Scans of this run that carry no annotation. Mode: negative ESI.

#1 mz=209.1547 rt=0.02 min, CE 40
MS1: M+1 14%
[61.9885]=0.085
[100.8573]=0.044
[201.0712]=0.354
[202.0788]=1.000
[203.0866]=0.846
[209.1549]=0.827

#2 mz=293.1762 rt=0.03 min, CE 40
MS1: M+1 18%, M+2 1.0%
[68.9518]=0.055
[71.9936]=0.058
[91.9441]=0.051
[96.9601]=0.452
[201.0717]=0.323
[202.0788]=1.000
[203.0863]=0.908
[220.1462]=0.373
[221.1549]=0.674
[223.2652]=0.054
[236.1054]=0.444
[274.8798]=0.346
[293.1790]=0.540

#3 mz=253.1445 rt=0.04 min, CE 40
[201.0711]=0.370
[201.1759]=0.059
[202.0788]=0.967
[203.0867]=1.000
[209.1546]=0.442

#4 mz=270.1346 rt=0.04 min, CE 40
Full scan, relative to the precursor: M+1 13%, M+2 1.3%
[67.0990]=0.049
[138.0697]=0.067
[139.0762]=0.083
[183.0671]=0.081
[201.0717]=0.361
[202.0788]=1.000
[203.0872]=0.832
[270.1359]=0.147

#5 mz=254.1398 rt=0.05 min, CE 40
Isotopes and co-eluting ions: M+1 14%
[154.0640]=0.049
[167.0720]=0.201
[180.0667]=0.406
[197.0705]=0.099
[201.0720]=0.252
[202.0788]=1.000
[203.0869]=0.999
[210.1566]=0.073
[254.1405]=0.212

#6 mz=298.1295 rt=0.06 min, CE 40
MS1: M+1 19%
[77.0543]=0.042
[77.0686]=0.035
[124.0989]=0.038
[201.0714]=0.285
[202.0788]=1.000
[203.0869]=0.956
[298.1301]=0.149

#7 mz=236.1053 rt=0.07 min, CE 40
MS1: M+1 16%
[59.0139]=0.489
[69.9283]=0.035
[116.9285]=0.038
[153.8602]=0.033
[177.0920]=0.057
[192.1163]=0.074
[194.9803]=0.082
[201.0713]=0.364
[202.0788]=0.945
[203.0866]=1.000
[219.0680]=0.038
[236.1066]=0.172

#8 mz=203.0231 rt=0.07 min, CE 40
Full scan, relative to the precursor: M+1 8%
[59.0139]=1.000
[62.9916]=0.066
[83.0671]=0.064
[117.9294]=0.085
[201.0714]=0.561
[203.0238]=0.113

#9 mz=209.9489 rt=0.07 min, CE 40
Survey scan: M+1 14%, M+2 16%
[61.9884]=0.468
[72.0975]=0.035
[77.9999]=0.035
[84.9911]=0.050
[94.0120]=0.036
[199.8601]=0.033
[201.0719]=0.274
[202.0788]=1.000
[203.0869]=0.939
[209.9501]=0.142

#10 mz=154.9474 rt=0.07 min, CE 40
[61.0739]=1.000
[65.2635]=0.970
[112.2199]=0.808
[128.0147]=0.836

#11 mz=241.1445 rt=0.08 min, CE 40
[61.9885]=0.071
[94.8862]=0.033
[197.1556]=0.056
[201.0715]=0.370
[202.0788]=1.000
[203.0871]=0.980
[230.2831]=0.041

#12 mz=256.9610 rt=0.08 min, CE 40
[59.0143]=0.034
[64.0967]=0.040
[116.9283]=0.048
[154.8985]=0.039
[196.9246]=0.066
[201.0713]=0.327
[202.0788]=1.000
[203.0872]=0.838
[214.9144]=0.038
[238.9523]=0.177
[256.9614]=0.146

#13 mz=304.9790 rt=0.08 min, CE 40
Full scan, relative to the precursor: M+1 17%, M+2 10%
[59.0142]=0.037
[83.9420]=0.033
[85.0295]=0.036
[162.9162]=0.069
[201.0716]=0.326
[202.0788]=1.000
[203.0867]=0.976
[304.9784]=0.085

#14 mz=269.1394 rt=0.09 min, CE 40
[65.9660]=0.037
[72.9932]=0.117
[201.0711]=0.297
[202.0788]=0.995
[203.0870]=1.000

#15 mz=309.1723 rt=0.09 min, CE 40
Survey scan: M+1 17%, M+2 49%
[77.0390]=0.033
[96.9603]=0.126
[173.8639]=0.030
[176.8826]=0.032
[179.1081]=0.037
[201.0717]=0.249
[202.0788]=1.000
[203.0870]=0.953
[309.1736]=0.295

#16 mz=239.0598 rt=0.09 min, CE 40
[59.0138]=0.088
[61.9884]=0.049
[63.9684]=0.036
[91.0224]=0.045
[116.9292]=0.076
[196.9796]=0.418
[201.0716]=0.375
[202.0788]=1.000
[203.0868]=0.900
[219.2800]=0.037
[223.0288]=0.542

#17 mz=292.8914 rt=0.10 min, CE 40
[71.0137]=0.038
[96.9599]=0.317
[117.0123]=0.040
[201.0712]=0.323
[202.0788]=1.000
[203.0864]=0.899
[220.1466]=0.242
[221.1546]=0.463
[236.1057]=0.284
[274.8812]=0.268
[292.8941]=0.041

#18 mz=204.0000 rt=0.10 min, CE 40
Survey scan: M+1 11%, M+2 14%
[61.9885]=0.506
[147.0928]=0.032
[201.0723]=0.335
[202.0788]=1.000

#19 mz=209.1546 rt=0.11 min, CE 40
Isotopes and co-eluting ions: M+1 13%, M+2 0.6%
[61.9885]=0.124
[201.0714]=0.321
[202.0788]=0.957
[203.0869]=1.000
[209.1549]=0.548

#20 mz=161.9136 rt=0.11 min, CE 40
[61.9884]=0.065
[99.9260]=0.048
[115.9208]=1.000
[161.9140]=0.151

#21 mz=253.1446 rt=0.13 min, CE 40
[201.0717]=0.303
[202.0788]=1.000
[203.0866]=0.926
[209.1554]=0.262

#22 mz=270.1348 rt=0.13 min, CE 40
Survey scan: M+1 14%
[76.9632]=0.029
[138.0690]=0.037
[139.0774]=0.059
[195.1397]=0.046
[201.0715]=0.294
[202.0788]=1.000
[203.0870]=0.896
[222.1246]=0.031
[223.1317]=0.034
[270.1362]=0.104

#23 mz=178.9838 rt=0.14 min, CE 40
[73.0297]=0.112
[87.0090]=0.396
[160.1088]=0.102
[161.0456]=0.222
[178.9840]=1.000

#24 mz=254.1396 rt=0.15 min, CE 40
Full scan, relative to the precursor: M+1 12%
[89.0138]=0.032
[167.0720]=0.135
[180.0667]=0.270
[194.9283]=0.038
[197.0706]=0.084
[201.0714]=0.405
[202.0788]=1.000
[203.0871]=0.942
[254.1396]=0.148

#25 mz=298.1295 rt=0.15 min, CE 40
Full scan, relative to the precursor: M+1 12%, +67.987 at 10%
[68.0508]=0.031
[127.8392]=0.027
[139.8690]=0.032
[201.0721]=0.334
[202.0788]=1.000
[203.0871]=0.899
[298.1313]=0.103

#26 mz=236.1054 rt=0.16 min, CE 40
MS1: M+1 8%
[59.0139]=0.362
[177.0930]=0.080
[191.9846]=0.034
[192.1161]=0.066
[194.9825]=0.074
[201.0718]=0.305
[202.0788]=0.940
[203.0867]=1.000
[226.7381]=0.028
[236.1057]=0.170

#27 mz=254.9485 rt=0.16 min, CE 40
[81.9319]=0.026
[154.9476]=0.202
[172.9580]=0.083
[192.9484]=0.045
[194.9254]=0.155
[201.0719]=0.253
[202.0788]=1.000
[203.0868]=0.898
[212.9376]=0.051
[236.9376]=0.113
[254.9476]=0.158

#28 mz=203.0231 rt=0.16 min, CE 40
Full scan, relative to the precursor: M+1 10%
[53.9368]=0.065
[59.0139]=1.000
[107.9950]=0.068
[119.0434]=0.063
[201.0716]=0.669
[203.0245]=0.138

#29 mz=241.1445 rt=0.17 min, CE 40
[61.9887]=0.063
[181.1342]=0.029
[197.1553]=0.051
[201.0717]=0.345
[202.0568]=0.026
[202.0788]=0.991
[202.1030]=0.064
[203.0867]=1.000

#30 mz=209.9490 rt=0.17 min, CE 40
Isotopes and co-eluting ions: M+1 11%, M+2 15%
[61.9883]=0.396
[84.9907]=0.055
[201.0715]=0.304
[202.0788]=1.000
[203.0864]=0.969
[209.9487]=0.123

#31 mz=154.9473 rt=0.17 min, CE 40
[59.8610]=1.000
[68.8173]=0.770
[75.6184]=0.842
[87.6265]=0.890
[89.5360]=0.844
[98.0496]=0.941

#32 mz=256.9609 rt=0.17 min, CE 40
[201.0711]=0.358
[202.0788]=1.000
[203.0867]=0.979
[214.9143]=0.057
[218.0793]=0.029
[238.9523]=0.150
[256.9603]=0.127

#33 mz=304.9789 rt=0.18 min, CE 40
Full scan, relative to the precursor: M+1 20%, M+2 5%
[59.0139]=0.038
[162.9166]=0.067
[177.9043]=0.037
[201.0711]=0.241
[202.0788]=0.986
[203.0867]=1.000
[218.9419]=0.039
[304.9797]=0.078

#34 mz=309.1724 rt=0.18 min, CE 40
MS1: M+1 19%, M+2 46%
[61.9685]=0.027
[64.9105]=0.024
[96.9598]=0.141
[134.8453]=0.026
[158.9119]=0.029
[201.0717]=0.263
[202.0788]=1.000
[202.9789]=0.030
[203.0866]=0.908
[259.7538]=0.031
[309.1739]=0.212

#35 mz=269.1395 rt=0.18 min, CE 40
[72.9933]=0.080
[101.0294]=0.029
[197.1550]=0.035
[201.0726]=0.251
[202.0788]=1.000
[203.0867]=0.825
[252.1315]=0.030

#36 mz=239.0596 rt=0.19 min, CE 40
[59.0139]=0.050
[61.9883]=0.041
[64.0162]=0.026
[74.9909]=0.044
[91.0225]=0.040
[116.9288]=0.045
[193.8618]=0.032
[196.9789]=0.248
[201.0714]=0.403
[202.0788]=1.000
[203.0869]=0.936
[223.0282]=0.388

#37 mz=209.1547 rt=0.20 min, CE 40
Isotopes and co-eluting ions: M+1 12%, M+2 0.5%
[61.9885]=0.089
[201.0718]=0.291
[202.0581]=0.021
[202.0788]=1.000
[203.0867]=0.911
[209.1548]=0.354

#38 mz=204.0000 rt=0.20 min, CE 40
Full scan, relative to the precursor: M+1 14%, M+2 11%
[61.9884]=0.367
[170.0978]=0.026
[201.0717]=0.322
[202.0788]=1.000

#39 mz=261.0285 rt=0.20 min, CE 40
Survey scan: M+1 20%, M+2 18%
[68.9523]=0.022
[124.8394]=0.027
[177.0075]=0.063
[192.0813]=0.026
[201.0717]=0.357
[202.0788]=0.994
[202.1030]=0.051
[203.0514]=0.035
[203.0869]=1.000
[219.0193]=0.100
[261.0274]=0.028

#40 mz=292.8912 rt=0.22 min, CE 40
[71.0140]=0.042
[96.9601]=0.212
[201.0715]=0.246
[202.0788]=1.000
[203.0867]=0.951
[220.1466]=0.135
[221.1545]=0.321
[236.1058]=0.206
[274.8817]=0.185
[292.8918]=0.047

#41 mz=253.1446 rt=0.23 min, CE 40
[201.0712]=0.289
[202.0788]=1.000
[203.0867]=0.953
[209.1541]=0.240

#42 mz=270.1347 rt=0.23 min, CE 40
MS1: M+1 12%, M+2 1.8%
[138.0695]=0.038
[139.0771]=0.070
[201.0717]=0.398
[202.0788]=1.000
[203.0868]=0.991
[207.1034]=0.034
[265.7507]=0.035
[270.1354]=0.142

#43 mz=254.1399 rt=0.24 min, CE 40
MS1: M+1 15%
[167.0723]=0.110
[180.0666]=0.263
[197.0698]=0.039
[201.0720]=0.270
[202.0788]=0.990
[203.0868]=1.000
[210.1596]=0.032
[254.1392]=0.143

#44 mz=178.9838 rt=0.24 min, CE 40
[59.0139]=0.154
[87.0089]=0.335
[99.0089]=0.176
[161.0457]=0.145
[178.9842]=1.000

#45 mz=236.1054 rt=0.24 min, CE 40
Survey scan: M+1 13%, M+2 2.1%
[59.0138]=0.389
[108.8899]=0.028
[177.0926]=0.058
[192.1164]=0.029
[194.9825]=0.098
[201.0712]=0.345
[202.0788]=1.000
[203.0871]=0.827
[236.1049]=0.131

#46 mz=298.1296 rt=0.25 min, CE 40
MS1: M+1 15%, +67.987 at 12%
[76.0919]=0.030
[151.0759]=0.030
[153.0449]=0.031
[201.0720]=0.261
[202.0788]=1.000
[203.0869]=0.961
[292.9642]=0.032
[298.1314]=0.097

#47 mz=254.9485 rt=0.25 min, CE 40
[58.9231]=0.031
[97.9357]=0.029
[147.9877]=0.027
[154.9473]=0.168
[172.9581]=0.085
[192.9478]=0.044
[194.9271]=0.227
[201.0712]=0.326
[202.0788]=1.000
[203.0867]=0.891
[212.9392]=0.041
[233.9735]=0.031
[236.9373]=0.099
[252.7816]=0.030
[254.9482]=0.154

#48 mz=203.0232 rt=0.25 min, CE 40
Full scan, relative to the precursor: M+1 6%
[59.0139]=1.000
[60.0172]=0.063
[64.0137]=0.051
[64.9329]=0.053
[201.0711]=0.511
[203.0247]=0.076

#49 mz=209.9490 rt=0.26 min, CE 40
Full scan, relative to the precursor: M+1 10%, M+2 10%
[61.9885]=0.362
[75.0128]=0.030
[84.9908]=0.062
[201.0714]=0.305
[202.0788]=1.000
[203.0867]=0.915
[209.9498]=0.106

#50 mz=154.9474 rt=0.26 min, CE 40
[89.2697]=0.925
[99.2758]=1.000
[110.0915]=0.932

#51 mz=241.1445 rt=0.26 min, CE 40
[59.0141]=0.031
[61.9887]=0.071
[197.1561]=0.099
[201.0716]=0.326
[202.0788]=0.977
[203.0865]=1.000
[225.0268]=0.038

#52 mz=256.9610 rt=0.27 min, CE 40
[176.9452]=0.040
[196.9250]=0.107
[201.0708]=0.217
[202.0788]=1.000
[203.0866]=0.939
[214.9142]=0.053
[238.9514]=0.182
[256.9619]=0.161

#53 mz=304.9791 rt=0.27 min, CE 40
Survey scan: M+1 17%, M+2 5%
[85.0298]=0.060
[113.0047]=0.033
[162.9158]=0.059
[177.9047]=0.046
[201.0721]=0.340
[202.0788]=0.849
[203.0871]=1.000
[218.9446]=0.040
[304.9809]=0.104

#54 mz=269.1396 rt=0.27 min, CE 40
[54.0728]=0.032
[72.9933]=0.077
[114.9901]=0.031
[160.1700]=0.034
[201.0713]=0.240
[202.0788]=1.000
[202.1028]=0.048
[203.0867]=0.840

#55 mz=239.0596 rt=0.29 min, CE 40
[59.0140]=0.085
[61.9884]=0.062
[91.0222]=0.045
[116.9289]=0.054
[154.9677]=0.043
[173.8825]=0.038
[194.9056]=0.045
[196.9791]=0.352
[201.0714]=0.250
[202.0788]=1.000
[203.0867]=0.834
[223.0283]=0.508

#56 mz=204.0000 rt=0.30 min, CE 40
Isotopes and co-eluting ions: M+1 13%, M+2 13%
[56.0521]=0.031
[59.0141]=0.052
[61.9884]=0.548
[201.0714]=0.316
[202.0788]=1.000

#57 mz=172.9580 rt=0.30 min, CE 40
[67.2542]=0.056
[74.7326]=0.070
[85.8971]=0.067
[155.9472]=1.000

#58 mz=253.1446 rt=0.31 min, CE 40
[119.0221]=0.033
[201.0718]=0.205
[202.0788]=1.000
[203.0870]=0.832
[209.1546]=0.274

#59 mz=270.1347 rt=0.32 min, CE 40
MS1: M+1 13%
[57.9866]=0.032
[138.0691]=0.054
[183.0666]=0.048
[183.8725]=0.033
[195.1395]=0.051
[201.0714]=0.292
[202.0788]=0.975
[203.0868]=1.000
[222.1295]=0.040
[223.1327]=0.050
[270.1362]=0.117

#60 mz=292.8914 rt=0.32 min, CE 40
[71.0141]=0.039
[96.9601]=0.386
[177.0919]=0.034
[201.0717]=0.330
[202.0788]=1.000
[203.0867]=0.895
[204.0059]=0.039
[205.1232]=0.037
[220.1469]=0.289
[221.1546]=0.604
[236.1048]=0.392
[269.7078]=0.043
[274.8811]=0.195
[281.3537]=0.036

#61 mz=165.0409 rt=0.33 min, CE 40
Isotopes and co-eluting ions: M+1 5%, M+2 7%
[74.9908]=0.115
[91.0222]=0.058
[93.0014]=0.046
[149.0097]=1.000
[165.0410]=0.257

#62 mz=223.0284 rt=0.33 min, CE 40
[74.9908]=0.754
[75.9900]=0.234
[93.0014]=0.279
[94.0009]=0.085
[149.0097]=0.251
[150.0097]=0.416
[151.9898]=0.042
[201.0713]=0.295
[202.0788]=1.000
[203.0869]=0.897
[207.1390]=0.035
[207.9973]=0.267

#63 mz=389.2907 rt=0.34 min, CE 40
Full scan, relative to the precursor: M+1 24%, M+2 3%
[58.9603]=0.029
[59.0140]=0.110
[60.0636]=0.034
[132.9967]=0.123
[151.0280]=0.038
[164.0355]=0.212
[165.0391]=0.125
[201.0715]=0.298
[202.0788]=1.000
[203.0870]=0.875
[228.0656]=0.039
[229.0710]=0.079
[307.2638]=0.076

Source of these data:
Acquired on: Thermo Orbitrap Exploris 120
Run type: pooled QC
Sample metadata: material: Colon; chromatography: HILIC; Premier ZHILIC column (2.1 × 100 mm, 1.7 μm)
Data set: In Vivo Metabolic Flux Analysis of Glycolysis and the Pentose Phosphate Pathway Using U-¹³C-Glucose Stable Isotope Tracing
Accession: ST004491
